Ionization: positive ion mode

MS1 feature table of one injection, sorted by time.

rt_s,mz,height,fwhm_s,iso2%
294,829.131,2.1e1,4,-
294,784.158,1.6e1,5,-
294,399.060,1.3e1,2,-
294,870.123,1.3e1,5,-
294,810.651,1.2e1,4,-
294,649.090,3.9e1,5,-
294,112.958,1.5e1,8,-
295,596.182,2.2e1,4,-
295,171.996,1.2e1,5,-
296,509.133,3.2e1,3,-
296,708.099,1.8e1,2,-
296,186.961,4.1e1,8,-
296,145.933,1.5e1,3,-
296,169.977,1.5e1,4,-
297,301.073,4.9e1,5,-
297,463.126,3.0e1,3,-
297,112.017,2.8e1,11,-
297,175.150,2.5e1,3,-
297,139.987,1.0e1,4,-
298,567.171,3.3e1,3,-
298,225.079,2.4e1,2,-
298,321.063,1.8e1,3,-
298,177.061,1.6e1,3,-
298,110.017,1.5e1,22,-
298,434.099,9.1e0,4,-
299,579.177,3.0e1,3,-
299,331.164,2.0e1,3,-
299,115.965,1.4e1,8,-
299,557.167,1.1e1,4,-
300,355.120,3.1e1,5,-
300,336.192,1.2e1,3,-
300,143.961,1.0e1,5,-
301,700.199,2.7e1,4,-
301,757.206,1.2e1,4,-
301,102.095,1.0e1,8,-
302,596.177,1.9e1,5,-
302,171.989,1.1e1,7,-
302,569.319,3.8e1,4,-
302,145.937,1.5e1,3,-
303,740.462,1.5e1,2,-
303,209.158,3.0e1,5,-
303,371.209,2.4e1,3,-
304,331.083,2.2e1,7,-
304,516.308,1.0e1,3,-
305,111.983,1.9e1,8,-
306,169.978,1.5e1,8,-
306,348.083,1.4e1,3,-
307,509.132,3.8e1,4,-
307,599.134,2.0e1,5,-
308,447.188,3.5e1,3,-
308,763.196,2.3e1,3,-
308,764.186,1.6e1,6,-
308,114.969,1.4e1,11,-
308,209.154,1.3e1,3,-
308,177.055,1.3e1,3,-
308,145.931,1.1e1,6,-
309,358.277,2.2e1,3,-
309,838.401,1.5e1,3,-
309,133.102,1.0e1,2,-
309,787.223,5.0e1,5,-
309,115.967,1.8e1,3,-
309,839.066,1.5e1,3,-
310,802.213,4.1e1,5,-
310,803.230,1.7e1,4,-
311,655.185,1.1e1,4,-
312,794.194,1.6e1,2,-
312,111.986,1.9e1,5,-
312,594.259,1.6e1,3,-
312,139.989,1.2e1,6,-
313,433.114,3.6e1,3,-
314,110.021,1.7e1,5,-
315,112.961,1.1e1,6,-
315,357.138,2.7e1,3,-
315,169.979,1.9e1,13,-
315,801.257,1.5e1,4,-
316,105.034,1.9e1,3,-
316,111.985,1.9e1,6,-
317,891.188,3.4e1,3,-
317,112.017,2.4e1,12,-
317,263.975,2.2e1,3,-
317,149.050,1.5e1,5,-
317,158.008,1.3e1,5,-
317,844.174,1.2e1,4,-
317,117.940,9.7e0,3,-
317,100.508,1.5e1,12,-
317,857.183,1.3e1,3,-
318,158.003,1.5e1,5,-
318,401.158,2.0e1,4,-
318,149.023,1.5e1,4,-
318,1352.323,1.3e1,3,-
319,525.125,3.4e1,5,-
319,522.253,2.5e1,4,-
319,492.644,2.0e1,4,-
319,1007.251,4.2e1,3,-
319,1531.311,4.1e1,2,-
319,771.232,3.4e1,5,-
319,633.085,3.2e1,4,-
319,522.243,3.1e1,5,-
319,1038.669,1.2e1,3,-
320,757.201,4.4e1,3,-
